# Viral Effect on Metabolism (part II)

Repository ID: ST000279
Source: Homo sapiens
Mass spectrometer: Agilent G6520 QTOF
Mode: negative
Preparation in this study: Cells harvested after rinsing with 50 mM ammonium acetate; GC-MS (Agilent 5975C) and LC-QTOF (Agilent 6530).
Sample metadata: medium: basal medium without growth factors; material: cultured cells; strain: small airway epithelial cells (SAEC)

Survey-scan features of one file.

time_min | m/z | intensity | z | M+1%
30.49 | 304.169 | 8.2e2 | - | -
30.51 | 356.993 | 9.1e2 | - | -
30.51 | 266.147 | 8.1e2 | - | -
30.52 | 286.102 | 1.4e3 | - | -
30.52 | 459.305 | 9.1e2 | - | -
30.54 | 194.057 | 7.8e2 | - | -
30.57 | 352.854 | 8.0e2 | - | -
30.59 | 263.101 | 8.6e2 | - | -
30.62 | 186.974 | 1.2e3 | - | -
30.62 | 269.246 | 9.1e2 | - | -
30.64 | 255.026 | 1.5e3 | - | -
30.64 | 204.912 | 7.5e2 | - | -
30.66 | 262.072 | 1.1e3 | - | -
30.67 | 210.927 | 1.5e3 | - | -
30.67 | 530.967 | 8.7e2 | - | -
30.67 | 261.123 | 8.4e2 | - | -
30.69 | 844.943 | 9.4e2 | - | -
30.71 | 194.985 | 8.6e2 | - | -
30.74 | 194.937 | 1.5e3 | - | -
30.74 | 755.453 | 8.5e2 | 1 | 55
30.76 | 192.903 | 7.6e2 | - | -
30.77 | 365.262 | 1.2e3 | - | -
30.77 | 448.259 | 7.8e2 | - | -
30.81 | 475.303 | 7.9e2 | - | -
30.81 | 352.041 | 7.9e2 | - | -
30.82 | 383.118 | 8.0e2 | - | -
30.84 | 434.288 | 9.3e2 | - | -
30.84 | 297.028 | 8.1e2 | - | -
30.84 | 377.192 | 7.8e2 | - | -
30.86 | 255.026 | 1.4e3 | - | -
30.86 | 291.098 | 1.1e3 | - | -
30.87 | 215.035 | 1.3e3 | - | -
30.87 | 220.064 | 1.2e3 | - | -
30.87 | 261.128 | 8.4e2 | - | -
30.89 | 449.283 | 7.8e2 | - | -
30.91 | 448.267 | 9.6e2 | - | -
30.92 | 480.969 | 1.4e3 | - | -
30.92 | 461.295 | 9.1e2 | - | -
30.92 | 268.155 | 8.1e2 | - | -
30.92 | 276.048 | 8.1e2 | - | -
30.94 | 248.053 | 1.0e3 | - | -
30.94 | 361.193 | 8.0e2 | - | -
30.94 | 257.240 | 7.7e2 | - | -
30.96 | 390.251 | 9.5e2 | - | -
30.96 | 347.011 | 8.7e2 | - | -
30.96 | 261.123 | 8.4e2 | - | -
30.97 | 207.200 | 1.1e3 | - | -
30.97 | 318.151 | 1.0e3 | - | -
30.99 | 211.064 | 1.2e3 | - | -
30.99 | 194.984 | 8.1e2 | - | -
31.01 | 271.023 | 1.1e3 | - | -
31.02 | 366.051 | 8.1e2 | - | -
31.02 | 334.146 | 8.0e2 | - | -
31.04 | 310.901 | 1.0e3 | - | -
31.04 | 366.055 | 7.8e2 | - | -
31.06 | 117.001 | 8.2e2 | - | -
31.06 | 287.097 | 8.1e2 | - | -
31.07 | 186.973 | 1.1e3 | - | -
31.07 | 248.050 | 1.1e3 | - | -
31.09 | 156.951 | 1.0e3 | - | -
31.09 | 361.190 | 7.7e2 | - | -
31.11 | 194.906 | 1.4e3 | - | -
31.11 | 210.926 | 1.4e3 | - | -
31.11 | 255.029 | 1.2e3 | - | -
31.11 | 365.263 | 1.1e3 | - | -
31.14 | 580.964 | 8.4e2 | - | -
31.17 | 316.064 | 7.6e2 | - | -
31.19 | 336.900 | 1.3e3 | 1 | 36
31.19 | 315.254 | 8.2e2 | - | -
31.19 | 446.275 | 7.4e2 | - | -
31.21 | 318.147 | 1.1e3 | - | -
31.21 | 448.264 | 1.1e3 | - | -
31.21 | 254.139 | 7.7e2 | - | -
31.22 | 186.976 | 8.3e2 | - | -
31.24 | 352.036 | 1.2e3 | - | -
31.24 | 356.995 | 9.3e2 | - | -
31.24 | 213.188 | 8.5e2 | - | -
31.26 | 434.293 | 9.2e2 | - | -
31.27 | 183.008 | 1.0e3 | - | -
31.27 | 271.019 | 8.8e2 | - | -
31.29 | 882.997 | 1.5e3 | - | -
31.29 | 1174.217 | 1.4e3 | - | -
31.29 | 867.002 | 1.2e3 | - | -
31.29 | 269.248 | 1.1e3 | - | -
31.29 | 807.986 | 9.9e2 | - | -
31.29 | 279.232 | 9.4e2 | - | -
31.29 | 339.199 | 8.6e2 | - | -
31.29 | 866.004 | 8.4e2 | - | -
31.29 | 254.220 | 8.1e2 | - | -
31.29 | 255.378 | 7.5e2 | - | -
31.29 | 336.327 | 7.4e2 | - | -
31.31 | 156.947 | 1.1e3 | - | -
31.31 | 366.051 | 8.8e2 | - | -
31.36 | 344.986 | 1.1e3 | - | -
31.36 | 591.331 | 7.4e2 | - | -
31.37 | 255.025 | 1.1e3 | - | -
31.39 | 262.074 | 1.1e3 | - | -
31.39 | 352.855 | 9.0e2 | - | -
31.42 | 195.034 | 1.0e3 | - | -
31.42 | 354.852 | 7.9e2 | - | -
31.44 | 307.012 | 1.2e3 | - | -
31.44 | 194.985 | 9.3e2 | - | -
31.44 | 186.973 | 9.0e2 | - | -
31.44 | 138.020 | 7.7e2 | - | -
31.44 | 194.057 | 7.4e2 | - | -
31.46 | 365.109 | 1.1e3 | - | -
31.47 | 480.969 | 9.9e2 | - | -
31.49 | 881.024 | 1.2e3 | - | -
31.49 | 234.050 | 9.7e2 | - | -
31.49 | 268.159 | 7.8e2 | - | -
31.51 | 356.996 | 8.6e2 | - | -
31.51 | 294.985 | 7.5e2 | - | -
31.52 | 233.924 | 1.2e3 | - | -
31.52 | 116.999 | 9.8e2 | - | -
31.52 | 269.245 | 8.0e2 | - | -
31.54 | 248.050 | 1.2e3 | - | -
31.54 | 475.298 | 7.5e2 | - | -
31.56 | 494.968 | 1.4e3 | - | -
31.57 | 234.047 | 1.1e3 | - | -
31.57 | 269.044 | 8.1e2 | - | -
31.57 | 383.119 | 7.4e2 | - | -
31.59 | 194.905 | 1.3e3 | - | -
31.59 | 461.287 | 9.7e2 | - | -
31.59 | 186.976 | 8.4e2 | - | -
31.61 | 194.939 | 1.6e3 | - | -
31.62 | 390.252 | 9.5e2 | - | -
31.62 | 356.994 | 8.5e2 | - | -
31.62 | 194.988 | 8.4e2 | - | -
31.64 | 210.930 | 1.3e3 | - | -
31.64 | 291.102 | 9.9e2 | - | -
31.64 | 194.982 | 8.3e2 | - | -
31.64 | 390.249 | 7.7e2 | - | -
31.66 | 318.150 | 1.0e3 | - | -
31.66 | 195.037 | 7.5e2 | - | -
31.69 | 480.973 | 7.6e2 | - | -
31.71 | 286.102 | 1.4e3 | - | -
31.71 | 292.893 | 1.3e3 | - | -
31.72 | 188.938 | 8.1e2 | - | -
31.72 | 145.032 | 7.9e2 | - | -
31.74 | 194.938 | 1.5e3 | - | -
31.74 | 248.054 | 1.1e3 | - | -
31.76 | 288.908 | 1.2e3 | - | -
31.76 | 183.007 | 1.0e3 | - | -
31.76 | 119.976 | 7.9e2 | - | -
31.77 | 310.900 | 9.9e2 | - | -
31.77 | 250.032 | 9.5e2 | - | -
31.77 | 580.964 | 8.5e2 | - | -
31.77 | 176.927 | 8.0e2 | - | -
31.77 | 434.289 | 7.6e2 | - | -
31.81 | 286.048 | 8.0e2 | - | -
31.81 | 268.157 | 7.4e2 | - | -
31.82 | 336.896 | 1.2e3 | - | -
31.84 | 336.898 | 1.1e3 | - | -
31.86 | 194.984 | 1.1e3 | - | -
31.86 | 265.030 | 8.1e2 | - | -
31.87 | 318.152 | 1.0e3 | - | -
31.87 | 194.059 | 9.6e2 | - | -
31.87 | 234.052 | 8.9e2 | - | -
31.87 | 315.253 | 7.5e2 | - | -
31.89 | 271.019 | 8.3e2 | - | -
31.89 | 347.009 | 7.6e2 | - | -
31.89 | 178.045 | 7.5e2 | - | -
31.91 | 345.087 | 1.0e3 | - | -
31.91 | 307.014 | 9.2e2 | - | -
31.91 | 263.101 | 9.0e2 | - | -
31.91 | 580.958 | 7.5e2 | - | -
31.92 | 430.977 | 1.3e3 | - | -
31.92 | 248.052 | 1.1e3 | - | -
31.92 | 271.014 | 9.3e2 | - | -
31.94 | 312.987 | 9.7e2 | - | -
31.96 | 414.252 | 9.6e2 | - | -
31.97 | 341.028 | 1.3e3 | - | -
31.99 | 594.966 | 1.4e3 | - | -
31.99 | 297.150 | 7.9e2 | - | -
32.01 | 430.974 | 1.4e3 | - | -
32.02 | 307.010 | 1.2e3 | - | -
32.04 | 132.995 | 1.0e3 | - | -
32.06 | 215.036 | 1.6e3 | - | -
32.06 | 544.964 | 1.4e3 | - | -
32.06 | 194.929 | 1.2e3 | - | -
32.06 | 234.047 | 1.1e3 | - | -
32.06 | 194.056 | 8.8e2 | - | -
32.06 | 434.290 | 7.8e2 | - | -
32.07 | 706.994 | 1.0e3 | - | -
32.07 | 134.974 | 8.9e2 | - | -
32.09 | 365.260 | 1.1e3 | - | -
32.09 | 116.073 | 1.1e3 | - | -
32.12 | 347.009 | 8.2e2 | - | -
32.14 | 344.988 | 1.0e3 | - | -
32.14 | 112.985 | 9.9e2 | - | -
32.14 | 356.992 | 8.6e2 | - | -
32.14 | 461.292 | 8.3e2 | - | -
32.17 | 196.991 | 8.4e2 | - | -
32.17 | 254.141 | 7.4e2 | - | -
32.22 | 213.184 | 8.0e2 | - | -
32.24 | 430.973 | 1.5e3 | - | -
32.24 | 351.094 | 1.5e3 | - | -
32.24 | 117.000 | 1.2e3 | - | -
32.26 | 291.101 | 1.1e3 | - | -
32.27 | 211.064 | 1.2e3 | - | -
32.27 | 276.050 | 7.4e2 | - | -
32.29 | 365.112 | 8.3e2 | - | -
32.29 | 297.028 | 7.9e2 | - | -
32.31 | 286.102 | 1.4e3 | - | -
32.32 | 194.934 | 1.2e3 | - | -
32.32 | 459.310 | 7.8e2 | - | -
32.34 | 480.969 | 1.3e3 | - | -
32.34 | 156.949 | 1.2e3 | - | -
32.34 | 344.986 | 1.2e3 | - | -
32.34 | 432.258 | 1.0e3 | - | -
32.34 | 418.249 | 8.4e2 | - | -
32.36 | 185.154 | 8.6e2 | - | -
32.39 | 356.996 | 9.3e2 | - | -
32.41 | 269.244 | 8.7e2 | - | -
32.42 | 255.027 | 1.5e3 | - | -
32.42 | 318.147 | 1.0e3 | - | -
32.42 | 286.044 | 8.3e2 | - | -
32.42 | 265.023 | 7.4e2 | - | -
32.44 | 248.047 | 1.1e3 | - | -
32.46 | 248.052 | 1.3e3 | - | -
32.46 | 269.248 | 1.1e3 | - | -
32.46 | 269.043 | 8.6e2 | - | -
32.46 | 263.102 | 8.6e2 | - | -
32.49 | 480.965 | 1.2e3 | - | -
32.49 | 334.143 | 1.1e3 | - | -
32.49 | 344.995 | 9.0e2 | - | -
32.49 | 473.288 | 7.5e2 | - | -
32.51 | 345.089 | 1.1e3 | - | -
32.52 | 336.897 | 1.1e3 | - | -
32.52 | 287.098 | 8.3e2 | - | -
32.54 | 210.925 | 1.4e3 | - | -
32.54 | 194.905 | 1.1e3 | - | -
32.54 | 288.909 | 1.1e3 | - | -
32.56 | 475.300 | 7.8e2 | - | -
32.56 | 176.983 | 7.6e2 | - | -
32.57 | 291.098 | 8.5e2 | - | -
32.61 | 352.857 | 9.4e2 | - | -
32.62 | 211.062 | 8.8e2 | - | -
32.64 | 119.136 | 1.4e3 | - | -
32.64 | 194.938 | 1.4e3 | - | -
32.64 | 311.170 | 1.1e3 | - | -
32.64 | 339.200 | 8.8e2 | - | -
32.64 | 706.988 | 8.1e2 | - | -
32.64 | 282.250 | 8.1e2 | - | -
32.64 | 345.085 | 7.5e2 | - | -
32.66 | 461.288 | 8.0e2 | - | -
32.69 | 263.099 | 9.1e2 | - | -
32.69 | 630.957 | 8.3e2 | - | -
32.69 | 244.982 | 7.9e2 | - | -
32.69 | 214.913 | 7.6e2 | - | -
32.71 | 194.906 | 1.1e3 | - | -
32.71 | 183.006 | 9.5e2 | - | -
32.71 | 176.927 | 8.6e2 | - | -
32.71 | 276.047 | 8.0e2 | - | -
32.71 | 297.149 | 7.7e2 | - | -
32.76 | 210.929 | 1.4e3 | - | -
32.76 | 255.027 | 1.4e3 | - | -
32.77 | 327.015 | 1.6e3 | - | -
32.79 | 347.013 | 9.1e2 | - | -
32.81 | 204.913 | 8.8e2 | - | -
32.81 | 234.926 | 7.7e2 | - | -
32.82 | 312.986 | 1.1e3 | - | -
32.82 | 248.051 | 9.8e2 | - | -
32.82 | 347.008 | 9.4e2 | - | -
32.82 | 263.103 | 8.4e2 | - | -
32.84 | 135.971 | 1.2e3 | - | -
32.84 | 194.905 | 1.2e3 | - | -
32.84 | 291.104 | 1.1e3 | - | -
32.86 | 459.309 | 8.0e2 | - | -
32.87 | 365.260 | 1.2e3 | - | -
32.87 | 132.997 | 1.1e3 | - | -
32.87 | 205.161 | 7.5e2 | - | -
32.89 | 116.999 | 9.5e2 | - | -
32.89 | 318.149 | 9.5e2 | - | -
32.91 | 262.073 | 1.5e3 | - | -
32.91 | 480.965 | 8.8e2 | - | -
32.91 | 310.902 | 8.4e2 | - | -
32.92 | 194.985 | 1.0e3 | - | -
32.92 | 265.029 | 7.7e2 | - | -
32.94 | 215.034 | 1.2e3 | - | -
32.94 | 361.188 | 7.4e2 | - | -
32.96 | 156.950 | 9.8e2 | - | -
32.96 | 254.137 | 7.6e2 | - | -
32.97 | 194.935 | 1.3e3 | - | -
32.97 | 344.996 | 8.5e2 | - | -
32.97 | 339.205 | 7.7e2 | - | -
32.99 | 183.008 | 1.1e3 | - | -
32.99 | 366.056 | 8.1e2 | - | -
32.99 | 269.041 | 8.0e2 | - | -
33.01 | 341.032 | 8.3e2 | - | -
33.02 | 248.050 | 1.5e3 | - | -
33.02 | 94.980 | 7.5e2 | - | -
33.04 | 307.011 | 1.2e3 | - | -
33.04 | 220.066 | 1.1e3 | - | -
33.04 | 318.147 | 1.0e3 | - | -
33.06 | 186.973 | 9.0e2 | - | -
33.07 | 234.048 | 1.3e3 | - | -
33.09 | 433.290 | 1.4e3 | - | -
33.09 | 480.969 | 1.2e3 | - | -
33.09 | 244.985 | 7.8e2 | - | -
33.11 | 210.925 | 1.6e3 | - | -
33.11 | 447.273 | 9.3e2 | - | -
33.11 | 271.012 | 8.1e2 | - | -
33.11 | 261.128 | 8.1e2 | - | -
33.14 | 344.989 | 1.0e3 | - | -
33.14 | 188.940 | 8.3e2 | - | -
33.14 | 176.987 | 7.9e2 | - | -
33.14 | 316.066 | 7.4e2 | - | -
33.16 | 691.975 | 1.5e3 | - | -
33.16 | 137.028 | 1.4e3 | - | -
33.16 | 339.195 | 1.3e3 | - | -
33.16 | 727.993 | 1.3e3 | - | -
33.16 | 866.003 | 1.3e3 | - | -
33.16 | 255.376 | 1.2e3 | - | -
33.16 | 605.999 | 1.2e3 | - | -
33.16 | 336.326 | 1.2e3 | - | -
33.16 | 279.233 | 1.2e3 | - | -
33.16 | 365.260 | 1.2e3 | - | -
33.16 | 257.239 | 1.1e3 | - | -
33.16 | 267.232 | 1.1e3 | - | -
33.16 | 827.985 | 9.1e2 | - | -
33.16 | 933.993 | 7.8e2 | - | -
33.16 | 1010.027 | 7.5e2 | - | -
33.17 | 419.238 | 1.3e3 | - | -
33.17 | 706.993 | 1.2e3 | - | -
33.17 | 347.012 | 1.2e3 | - | -
33.17 | 183.007 | 1.1e3 | - | -
33.17 | 125.008 | 1.1e3 | - | -
33.17 | 212.075 | 8.5e2 | - | -
33.17 | 195.037 | 8.1e2 | - | -
33.19 | 204.911 | 7.8e2 | - | -
33.22 | 116.072 | 1.2e3 | - | -
33.22 | 138.019 | 1.0e3 | - | -
33.24 | 327.018 | 1.3e3 | - | -
33.24 | 117.001 | 9.0e2 | - | -
33.24 | 461.285 | 8.4e2 | - | -
33.24 | 186.976 | 7.5e2 | - | -
33.26 | 194.932 | 1.2e3 | - | -
33.26 | 156.953 | 9.0e2 | - | -
33.29 | 285.266 | 7.7e2 | - | -
33.31 | 432.264 | 9.6e2 | - | -
33.32 | 341.029 | 1.1e3 | - | -
33.34 | 288.909 | 1.1e3 | - | -
33.34 | 307.010 | 1.0e3 | - | -
33.34 | 341.025 | 9.1e2 | - | -
33.39 | 286.104 | 1.5e3 | - | -
33.39 | 354.856 | 7.8e2 | - | -
33.39 | 286.046 | 7.8e2 | - | -
33.41 | 312.989 | 9.9e2 | - | -
33.41 | 194.056 | 8.1e2 | - | -
33.41 | 287.100 | 7.5e2 | - | -
33.41 | 250.032 | 7.4e2 | - | -
33.42 | 210.927 | 1.5e3 | - | -
33.42 | 307.013 | 1.3e3 | - | -
33.44 | 351.091 | 1.1e3 | - | -
33.46 | 316.059 | 7.4e2 | - | -
33.47 | 414.252 | 1.2e3 | - | -
33.47 | 156.948 | 8.1e2 | - | -
33.49 | 220.068 | 8.1e2 | - | -
33.51 | 447.268 | 1.3e3 | - | -
33.51 | 312.985 | 9.0e2 | - | -
33.51 | 630.959 | 7.5e2 | - | -
33.52 | 204.913 | 1.1e3 | - | -
33.52 | 334.143 | 9.8e2 | - | -
33.52 | 354.852 | 7.7e2 | - | -
33.54 | 269.042 | 8.8e2 | - | -
33.57 | 344.990 | 1.1e3 | - | -
33.61 | 327.017 | 1.6e3 | - | -
33.62 | 215.036 | 1.5e3 | - | -
33.64 | 262.075 | 1.4e3 | - | -
33.64 | 407.276 | 9.7e2 | - | -
33.66 | 220.065 | 1.0e3 | - | -
33.66 | 448.264 | 7.9e2 | - | -
33.66 | 419.238 | 7.7e2 | - | -
33.67 | 255.027 | 1.5e3 | - | -
33.67 | 265.149 | 1.4e3 | - | -
33.67 | 383.120 | 8.8e2 | - | -
33.67 | 312.989 | 8.0e2 | - | -
33.69 | 494.970 | 1.2e3 | - | -
33.69 | 156.949 | 1.0e3 | - | -
33.69 | 365.112 | 9.1e2 | - | -
33.69 | 176.983 | 8.3e2 | - | -
33.69 | 195.035 | 8.0e2 | - | -
33.69 | 276.047 | 7.4e2 | - | -
33.71 | 236.176 | 7.5e2 | - | -
33.72 | 248.053 | 1.2e3 | - | -
33.72 | 188.943 | 9.4e2 | - | -
33.74 | 194.936 | 1.5e3 | - | -
33.76 | 327.014 | 1.3e3 | - | -
33.79 | 365.106 | 9.1e2 | - | -
33.79 | 194.983 | 8.1e2 | - | -
33.79 | 250.032 | 7.4e2 | - | -
33.81 | 291.099 | 1.1e3 | - | -
33.81 | 447.270 | 8.1e2 | - | -
33.84 | 195.040 | 7.5e2 | - | -
33.86 | 269.251 | 1.2e3 | - | -
33.86 | 983.256 | 8.7e2 | - | -
33.87 | 345.089 | 9.1e2 | - | -
33.87 | 366.051 | 7.7e2 | - | -
33.89 | 248.050 | 1.1e3 | - | -
